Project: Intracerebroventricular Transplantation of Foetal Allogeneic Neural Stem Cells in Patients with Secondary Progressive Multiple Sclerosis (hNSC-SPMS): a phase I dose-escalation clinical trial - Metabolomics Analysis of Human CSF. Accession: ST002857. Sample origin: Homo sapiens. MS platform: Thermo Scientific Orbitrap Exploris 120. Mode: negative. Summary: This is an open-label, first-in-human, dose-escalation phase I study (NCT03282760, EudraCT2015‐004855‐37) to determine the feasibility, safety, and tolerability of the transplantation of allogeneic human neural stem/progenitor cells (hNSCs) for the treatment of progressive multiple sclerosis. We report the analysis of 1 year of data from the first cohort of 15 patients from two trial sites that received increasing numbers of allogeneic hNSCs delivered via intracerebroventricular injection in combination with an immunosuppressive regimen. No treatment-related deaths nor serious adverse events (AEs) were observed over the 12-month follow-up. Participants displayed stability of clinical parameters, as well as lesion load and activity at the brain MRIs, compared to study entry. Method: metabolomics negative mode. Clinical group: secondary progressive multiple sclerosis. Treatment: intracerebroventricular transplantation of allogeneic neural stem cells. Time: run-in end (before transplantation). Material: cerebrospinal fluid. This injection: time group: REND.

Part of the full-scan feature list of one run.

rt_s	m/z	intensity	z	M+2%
131	419.151	1.6e6	1	-
131	359.047	4.3e7	1	13
131	345.032	1.3e7	-	-
131	300.026	9.0e6	1	9
131	301.023	6.9e6	-	-
131	431.033	2.3e6	1	18
131	347.029	2.0e6	-	-
131	346.031	1.9e6	-	-
131	315.058	1.7e6	-	-
131	335.003	1.6e6	-	-
131	449.043	1.5e6	1	21
131	581.050	1.5e6	-	-
131	453.271	1.5e6	-	-
132	211.134	4.1e6	1	-
132	333.138	2.2e6	-	-
132	445.354	2.3e6	1	-
133	351.203	4.4e6	1	-
133	299.026	2.1e7	-	-
133	300.026	3.9e6	-	-
133	301.023	3.1e6	-	-
134	389.309	9.6e7	1	3
134	375.294	1.6e7	1	3
134	365.218	1.3e7	1	6
134	305.197	9.9e6	1	7
134	425.185	1.7e6	-	-
134	373.045	6.9e6	1	16
134	239.023	5.6e6	1	11
134	366.221	1.8e6	1	-
134	257.176	2.6e7	1	-
134	587.471	3.2e6	1	-
134	533.406	3.2e6	1	5
134	443.242	2.8e6	-	-
134	134.895	2.6e6	-	-
134	329.074	2.1e6	-	-
135	313.078	1.2e9	1	15
135	91.022	2.3e8	1	4
135	297.047	1.6e8	1	13
135	349.055	5.5e7	-	-
135	298.047	2.8e7	1	10
135	165.041	2.7e7	1	6
135	351.052	2.5e7	-	-
135	316.075	2.1e7	1	-
135	350.054	1.1e7	-	-
135	92.022	9.8e6	-	-
135	315.058	8.1e6	-	-
135	74.991	7.3e6	-	-
135	317.072	6.8e6	-	-
135	373.045	6.7e6	1	-
135	467.287	5.7e6	-	-
135	352.051	4.2e6	1	-
135	359.084	3.2e6	-	-
135	93.001	3.1e6	-	-
135	353.049	2.6e6	-	-
135	166.040	2.6e6	-	-
135	149.010	2.5e6	-	-
135	173.025	1.6e6	-	-
136	209.013	3.1e6	-	-
136	501.051	3.0e6	1	42
136	171.139	5.6e7	1	-
136	501.435	8.8e6	1	-
136	132.868	2.7e6	-	-
136	341.174	2.4e6	-	-
136	375.025	2.0e6	1	25
136	477.344	2.0e6	-	-
136	253.142	1.5e6	-	-
136	299.026	1.4e7	-	-
136	561.223	6.5e6	1	-
136	300.026	2.4e6	-	-
136	301.023	1.8e6	-	-
137	389.076	1.7e8	1	17
137	449.098	1.1e8	1	16
137	425.053	7.2e7	1	51
137	435.082	2.9e7	1	16
137	449.043	1.5e7	1	17
137	452.072	1.4e7	1	14
137	377.004	5.4e6	1	-
137	429.047	4.5e6	1	-
137	509.064	3.0e6	-	-
137	304.964	2.4e6	-	-
137	317.037	1.9e6	-	-
137	393.070	1.5e6	-	-
137	599.060	1.4e7	1	31
137	671.100	1.2e7	1	37
137	521.083	4.9e6	1	24
137	223.028	1.1e8	1	9
137	224.028	1.7e7	1	7
137	433.066	4.1e6	1	-
138	373.099	4.3e7	1	13
138	349.055	3.9e7	-	-
138	359.084	1.9e7	1	14
138	627.164	7.9e6	1	-
138	241.039	3.2e6	1	14
138	447.064	3.0e6	1	23
138	499.072	2.6e6	1	52
138	387.097	1.6e6	-	-
138	313.078	2.0e8	-	-
138	314.078	3.3e7	1	10
138	315.076	2.7e7	1	5
138	351.052	1.8e7	-	-
138	350.054	7.0e6	1	41
138	353.049	2.1e6	-	-
138	445.085	1.9e6	1	20
138	535.098	2.8e7	1	24
138	663.122	3.6e6	-	-
138	635.037	3.1e6	1	54
138	431.033	2.9e6	1	27
138	625.149	7.0e6	1	33
138	688.144	1.8e6	1	35
139	433.066	4.0e6	1	18
139	419.051	1.9e6	1	-
139	373.045	2.7e7	1	16
139	661.125	5.6e6	1	-
139	409.022	5.4e6	1	48
139	371.066	1.8e6	1	-
139	664.123	1.5e6	-	-
139	499.072	1.9e6	-	-
140	365.265	4.6e6	1	41
141	433.066	3.1e7	1	17
141	419.051	5.4e6	1	13
141	373.045	3.7e7	1	17
141	409.022	1.2e7	1	46
142	185.155	2.0e6	1	-
142	233.155	2.1e6	-	-
142	743.139	9.5e6	1	52
142	671.100	2.5e6	1	39
142	523.062	1.7e6	1	21
142	779.116	1.6e6	1	83
142	333.228	2.5e6	-	-
143	433.317	2.0e6	1	-
143	165.041	7.6e8	1	7
143	423.074	1.4e8	1	50
143	166.040	7.8e7	1	3
143	149.010	6.7e7	1	7
143	225.062	1.9e7	1	6
143	427.067	9.0e6	1	7
143	447.064	7.2e6	1	22
143	150.009	6.4e6	-	-
143	387.097	6.3e6	1	17
143	299.026	4.4e6	1	13
143	433.103	4.2e6	1	17
143	226.062	2.0e6	-	-
143	450.093	1.7e6	1	-
144	431.301	2.2e6	-	-
144	158.939	2.5e6	-	-
144	114.934	2.3e6	-	-
144	373.045	3.7e7	1	18
144	499.072	2.0e7	1	54
144	463.095	6.7e6	1	18
144	301.006	5.3e6	-	-
144	526.091	4.7e6	1	18
144	503.065	1.7e6	-	-
145	449.043	4.2e7	1	20
145	575.070	3.4e7	1	58
145	377.004	9.5e6	1	16
145	657.029	2.8e6	1	63
145	521.083	1.9e7	1	23
145	403.092	1.2e7	1	16
145	602.089	8.5e6	1	26
145	599.060	5.7e6	1	28
145	509.064	4.6e6	1	23
145	635.037	4.2e6	1	52
145	439.069	3.6e6	1	49
145	599.114	2.8e6	1	26
145	304.964	2.1e6	-	-
145	463.113	1.7e6	1	13
145	585.099	1.7e6	1	-
146	313.078	1.1e8	1	14
146	314.077	1.9e7	1	9
146	746.168	9.0e6	-	-
146	729.178	7.5e6	-	-
146	749.166	1.7e6	-	-
146	239.060	7.1e7	1	10
146	223.028	3.1e7	1	9
146	91.022	1.9e7	1	3
146	240.059	1.1e7	1	7
146	224.028	4.9e6	1	7
146	299.026	3.2e6	-	-
146	433.317	2.0e6	-	-
146	205.160	1.5e6	-	-
147	377.004	4.2e6	-	-
147	315.058	1.7e6	-	-
147	719.149	4.3e7	1	75
147	373.045	2.7e7	1	18
147	747.169	5.5e6	1	-
147	730.179	4.6e6	-	-
147	301.006	4.3e6	-	-
147	731.176	3.5e6	1	-
147	445.354	1.9e6	1	-
147	433.066	1.8e6	-	-
147	499.072	9.1e6	1	54
147	463.095	4.2e6	1	-
147	526.091	3.3e6	1	-
147	431.301	2.4e6	1	-
147	407.257	1.6e6	1	36
148	199.170	1.6e6	1	-
148	447.118	6.0e6	1	18
149	433.103	1.5e6	1	-
149	297.047	3.2e7	1	12
149	298.047	5.6e6	1	9
149	315.058	2.0e6	-	-
